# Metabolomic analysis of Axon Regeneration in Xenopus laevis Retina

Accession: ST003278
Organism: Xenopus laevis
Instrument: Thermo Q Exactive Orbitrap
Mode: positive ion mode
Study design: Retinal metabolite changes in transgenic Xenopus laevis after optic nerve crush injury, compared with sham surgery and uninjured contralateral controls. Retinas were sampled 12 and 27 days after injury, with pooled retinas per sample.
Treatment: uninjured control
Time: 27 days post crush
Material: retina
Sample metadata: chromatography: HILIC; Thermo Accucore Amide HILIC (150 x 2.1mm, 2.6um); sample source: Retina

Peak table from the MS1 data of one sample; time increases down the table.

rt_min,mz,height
0.12,113.1073,3.0e5
0.19,86.0967,2.2e6
0.19,74.0969,1.5e6
0.22,83.0608,2.2e6
0.22,263.0879,2.0e6
0.22,360.3610,1.9e6
0.22,282.3145,1.9e6
0.22,105.1104,1.9e6
0.22,217.1039,1.8e6
0.22,324.1499,1.7e6
0.22,300.3249,1.6e6
0.22,353.1440,1.5e6
0.22,337.1451,1.4e6
0.22,273.1662,1.4e6
0.22,305.1559,1.3e6
0.22,261.1299,1.3e6
0.22,87.1001,1.1e6
0.22,318.2910,1.0e6
0.22,233.2004,9.7e5
0.22,277.1131,9.1e5
0.22,346.3091,8.7e5
0.22,349.1819,8.3e5
0.22,344.2266,8.2e5
0.22,388.2525,7.8e5
0.22,139.1226,7.5e5
0.22,125.1071,7.4e5
0.22,532.3825,7.4e5
0.22,300.2006,7.4e5
0.22,155.1440,6.9e5
0.22,610.3694,6.8e5
0.22,132.1016,6.8e5
0.22,576.4085,6.7e5
0.22,118.1225,6.5e5
0.22,566.3434,6.3e5
0.22,620.4346,6.1e5
0.22,597.3377,6.0e5
0.22,493.3118,5.9e5
0.22,331.2078,5.9e5
0.22,313.1973,5.6e5
0.22,631.2986,5.6e5
0.22,118.0861,5.5e5
0.22,365.1559,5.4e5
0.22,203.1748,5.4e5
0.22,144.9817,5.4e5
0.22,393.2079,5.3e5
0.22,75.1002,5.1e5
0.22,654.3955,5.0e5
0.22,488.3563,4.9e5
0.22,522.3174,4.9e5
0.22,432.2787,4.9e5
0.22,215.1246,4.9e5
0.22,228.2678,4.9e5
0.22,318.2780,4.9e5
0.22,102.1279,4.8e5
0.22,371.0909,4.5e5
0.22,409.1819,4.4e5
0.22,553.3117,4.4e5
0.22,296.2937,4.4e5
0.22,587.2726,4.3e5
0.22,527.2727,4.1e5
0.22,326.3768,4.1e5
0.22,270.2781,4.1e5
0.22,449.2856,4.0e5
0.22,675.3247,4.0e5
0.22,328.2316,4.0e5
0.22,342.3354,4.0e5
0.22,153.1382,3.9e5
0.22,69.0453,3.9e5
0.22,312.2885,3.8e5
0.22,483.2466,3.8e5
0.22,641.3638,3.7e5
0.22,95.0606,3.7e5
0.22,116.1069,3.7e5
0.22,509.2858,3.6e5
0.22,240.1796,3.6e5
0.22,664.4606,3.6e5
0.22,321.1298,3.4e5
0.22,444.3303,3.3e5
0.22,698.4217,3.2e5
0.22,571.2988,3.2e5
0.22,182.1898,3.2e5
0.22,478.2913,3.2e5
0.22,537.3378,3.2e5
0.22,173.0779,3.1e5
0.22,196.2053,3.1e5
0.22,437.2341,3.1e5
0.22,208.1173,3.1e5
0.22,342.1005,3.0e5
0.22,476.3048,3.0e5
0.22,233.0778,3.0e5
0.22,543.2466,3.0e5
0.22,348.3248,3.0e5
0.22,453.2079,3.0e5
0.22,87.0920,3.0e5
0.22,119.1177,2.9e5
0.22,581.3638,2.9e5
0.22,146.9799,2.8e5
0.22,685.3900,2.8e5
0.22,719.3507,2.8e5
0.22,405.2597,2.7e5
0.22,368.4237,2.7e5
0.22,130.1587,2.7e5
0.22,242.2833,2.7e5
0.22,212.1485,2.7e5
0.22,277.1039,2.6e5
0.22,742.4474,2.6e5
0.22,308.2420,2.5e5
0.22,195.1221,2.4e5
0.22,330.3142,2.4e5
0.22,103.0948,2.4e5
0.22,472.3615,2.4e5
0.22,111.0917,2.4e5
0.22,625.3900,2.4e5
0.22,387.0857,2.3e5
0.22,615.3248,2.3e5
0.22,121.0161,2.3e5
0.22,366.2907,2.2e5
0.22,302.2831,2.2e5
0.22,708.4868,2.2e5
0.22,314.3041,2.2e5
0.22,495.0885,2.2e5
0.22,425.2857,2.1e5
0.22,268.2108,2.1e5
0.22,405.0518,2.1e5
0.22,659.3507,2.1e5
0.22,127.1227,2.1e5
0.22,270.3145,2.1e5
0.22,497.2339,2.1e5
0.22,439.2204,2.0e5
0.22,81.0451,2.0e5
0.22,374.3402,2.0e5
0.22,141.1381,1.9e5
0.22,312.3613,1.9e5
0.22,479.0938,1.9e5
0.22,506.3226,1.8e5
0.22,91.0544,1.8e5
0.22,100.1122,1.8e5
0.22,160.1327,1.8e5
0.22,123.0789,1.8e5
0.22,338.2596,1.7e5
0.22,114.1276,1.7e5
0.22,280.2989,1.7e5
0.22,391.1919,1.7e5
0.22,372.2577,1.7e5
0.22,729.4158,1.7e5
0.22,499.2203,1.6e5
0.22,550.3485,1.6e5
0.22,251.1844,1.6e5
0.22,129.1384,1.6e5
0.22,462.2963,1.5e5
0.22,520.3309,1.5e5
0.22,350.1654,1.5e5
0.22,428.3355,1.5e5
0.31,113.1072,1.5e6
0.31,87.1001,7.8e5
0.31,233.1999,4.0e5
0.31,95.0606,3.5e5
0.33,263.0880,2.2e6
0.33,324.1500,2.2e6
0.33,566.3435,2.0e6
0.33,146.1171,2.0e6
0.33,576.4087,2.0e6
0.33,432.2789,1.9e6
0.33,282.3146,1.9e6
0.33,610.3697,1.9e6
0.33,256.1746,1.7e6
0.33,522.3176,1.6e6
0.33,318.2911,1.6e6
0.33,620.4348,1.6e6
0.33,488.3565,1.6e6
0.33,305.1560,1.5e6
0.33,300.3251,1.5e6
0.33,654.3957,1.4e6
0.33,217.1040,1.4e6
0.33,125.1072,1.4e6
0.33,273.1663,1.4e6
0.33,139.1226,1.3e6
0.33,105.1104,1.3e6
0.33,337.1452,1.3e6
0.33,261.1300,1.2e6
0.33,698.4220,1.1e6
0.33,444.3304,1.1e6
0.33,476.3050,1.0e6
0.33,349.1821,1.0e6
0.33,102.1279,9.9e5
0.33,308.2421,9.9e5
0.33,75.1003,9.9e5
0.33,196.2054,9.7e5
0.33,346.3092,9.6e5
0.33,664.4606,9.3e5
0.33,328.2318,9.3e5
0.33,393.2081,8.7e5
0.33,240.1798,8.3e5
0.33,228.2679,8.2e5
0.33,277.1131,8.2e5
0.33,493.3118,8.0e5
0.33,118.1226,7.6e5
0.33,182.1899,7.0e5
0.33,331.2080,6.8e5
0.33,527.2728,6.8e5
0.33,478.2914,6.6e5
0.33,155.1441,6.4e5
0.33,372.2579,6.3e5
0.33,520.3313,6.1e5
0.33,153.1382,6.1e5
0.33,437.2342,6.0e5
0.33,130.1588,5.8e5
0.33,118.0862,5.6e5
0.33,318.2780,5.5e5
0.33,326.3770,5.2e5
0.33,144.9818,5.1e5
0.33,132.0029,5.0e5
0.33,203.1749,5.0e5
0.33,365.1559,4.8e5
0.33,631.2987,4.8e5
0.33,708.4870,4.8e5
0.33,69.0453,4.7e5
0.33,313.1974,4.6e5
0.33,368.4239,4.5e5
0.33,449.2858,4.5e5
0.33,742.4480,4.4e5
0.33,212.1486,4.4e5
0.33,132.1017,4.4e5
0.33,296.2938,4.4e5
0.33,111.0917,4.4e5
0.33,366.2910,4.3e5
0.33,371.0911,4.3e5
0.33,123.0790,4.3e5
0.33,416.2840,4.2e5
0.33,326.2524,4.2e5
0.33,597.3378,4.2e5
0.33,103.0948,4.1e5
0.33,215.1248,4.1e5
0.33,483.2469,4.0e5
0.33,472.3618,4.0e5
0.33,119.1178,3.9e5
0.33,116.1070,3.8e5
0.33,543.2471,3.8e5
0.33,405.0519,3.7e5
0.33,270.2781,3.7e5
0.33,234.2038,3.7e5
0.33,173.0780,3.7e5
0.33,587.2726,3.6e5
0.33,313.3201,3.6e5
0.33,495.0889,3.6e5
0.33,409.1820,3.6e5
0.33,516.3878,3.5e5
0.33,208.1173,3.5e5
0.33,296.2421,3.5e5
0.33,462.2965,3.4e5
0.33,506.3227,3.4e5
0.33,115.1229,3.4e5
0.33,537.3378,3.4e5
0.33,239.1481,3.3e5
0.33,641.3638,3.2e5
0.33,114.1107,3.2e5
0.33,786.4745,3.1e5
0.33,314.3041,3.1e5
0.33,312.2885,3.1e5
0.33,581.3644,3.0e5
0.33,425.2855,3.0e5
0.33,233.0780,3.0e5
0.33,553.3113,3.0e5
0.33,71.0820,2.9e5
0.33,336.2731,2.9e5
0.33,571.2989,2.9e5
0.33,625.3898,2.9e5
0.33,387.0857,2.8e5
0.33,752.5125,2.8e5
0.33,550.3484,2.7e5
0.33,719.3504,2.7e5
0.33,321.1298,2.7e5
0.33,509.2855,2.6e5
0.33,285.3272,2.6e5
0.33,141.1382,2.6e5
0.33,473.3653,2.5e5
0.33,242.2834,2.5e5
0.33,114.1277,2.5e5
0.33,342.3355,2.5e5
0.33,400.3045,2.5e5
0.33,507.3262,2.5e5
0.33,659.3506,2.5e5
0.33,453.2080,2.5e5
0.33,195.1222,2.4e5
0.33,685.3903,2.3e5
0.33,428.3355,2.3e5
0.33,348.3248,2.3e5
0.33,155.1539,2.3e5
0.33,479.0938,2.3e5
0.33,100.1123,2.2e5
0.33,127.1228,2.2e5
0.33,91.0544,2.2e5
0.33,158.1535,2.2e5
0.33,146.9799,2.2e5
0.33,250.2007,2.2e5
0.33,354.2838,2.1e5
0.33,350.1656,2.1e5
0.33,669.4159,2.1e5
0.33,87.0920,2.1e5
0.33,330.3144,2.1e5
0.33,675.3251,2.1e5
0.33,97.0762,2.0e5
0.33,74.0718,2.0e5
0.33,594.3743,2.0e5
0.33,468.3878,2.0e5
0.33,340.3927,2.0e5
0.33,615.3250,1.9e5
0.33,74.0955,1.9e5
0.33,338.2596,1.9e5
0.33,270.3145,1.9e5
0.33,405.2599,1.9e5
0.33,460.3099,1.8e5
0.33,106.0864,1.8e5
0.33,228.2315,1.8e5
0.33,474.2900,1.8e5
0.33,529.2696,1.7e5
0.33,374.3402,1.6e5
0.33,87.7031,1.6e5
0.33,258.2783,1.6e5
0.33,525.2861,1.6e5
0.33,560.4132,1.5e5
0.33,165.1382,1.5e5
0.40,102.1278,2.2e6
0.40,346.3087,2.2e6
0.40,337.1447,2.1e6
0.40,261.1297,2.1e6
0.40,532.3821,2.0e6
0.40,344.2264,2.0e6
0.40,576.4080,1.9e6
0.40,69.0452,1.9e6
0.40,610.3691,1.8e6
0.40,103.0947,1.7e6
0.40,349.1816,1.7e6
0.40,566.3430,1.6e6
0.40,132.1014,1.6e6
0.40,388.2524,1.6e6
0.40,125.1070,1.6e6
0.40,300.2004,1.6e6
0.40,87.0918,1.5e6
0.40,118.1224,1.5e6
0.40,620.4341,1.5e6
0.40,331.2074,1.4e6
0.40,326.3765,1.4e6
0.40,139.1225,1.3e6
0.40,654.3949,1.3e6
0.40,488.3560,1.3e6
0.40,493.3111,1.3e6
0.40,318.2776,1.3e6
0.40,155.1438,1.3e6
0.40,228.2676,1.2e6
0.40,296.2933,1.2e6
0.40,597.3369,1.2e6
0.40,342.3350,1.2e6
0.40,106.0456,1.1e6
0.40,522.3170,1.1e6
0.40,527.2722,1.1e6
0.40,393.2076,1.0e6
0.40,631.2978,1.0e6
0.40,587.2719,1.0e6
0.40,371.0904,1.0e6
0.40,365.1555,1.0e6
0.40,553.3110,1.0e6
0.40,144.9816,1.0e6
0.40,409.1815,1.0e6
0.40,153.1380,1.0e6
0.40,116.1068,1.0e6
0.40,123.0788,9.7e5
0.40,664.4601,9.5e5
0.40,698.4213,9.5e5
0.40,537.3372,9.3e5
0.40,641.3631,9.3e5
0.40,312.2882,9.3e5
0.40,100.1121,9.0e5
0.40,449.2852,8.9e5
0.40,321.1294,8.9e5
0.40,203.1745,8.5e5
0.40,270.2778,8.5e5
0.40,675.3238,8.4e5
0.40,313.1970,8.2e5
0.40,368.4233,8.1e5
0.40,444.3299,8.0e5
0.40,483.2461,8.0e5
0.40,685.3891,7.8e5
0.40,121.0159,7.5e5
0.40,453.2074,7.4e5
0.40,111.0916,7.4e5
0.40,708.4864,7.3e5
0.40,330.3138,7.3e5
0.40,543.2459,7.1e5
0.40,366.2904,6.9e5
0.40,242.2831,6.9e5
0.40,437.2338,6.8e5
0.40,348.3244,6.7e5
0.40,581.3631,6.6e5
0.40,118.0860,6.6e5
0.40,478.2908,6.6e5
0.40,719.3499,6.6e5
0.40,571.2982,6.5e5
0.40,328.2314,6.4e5
0.40,314.3038,6.3e5
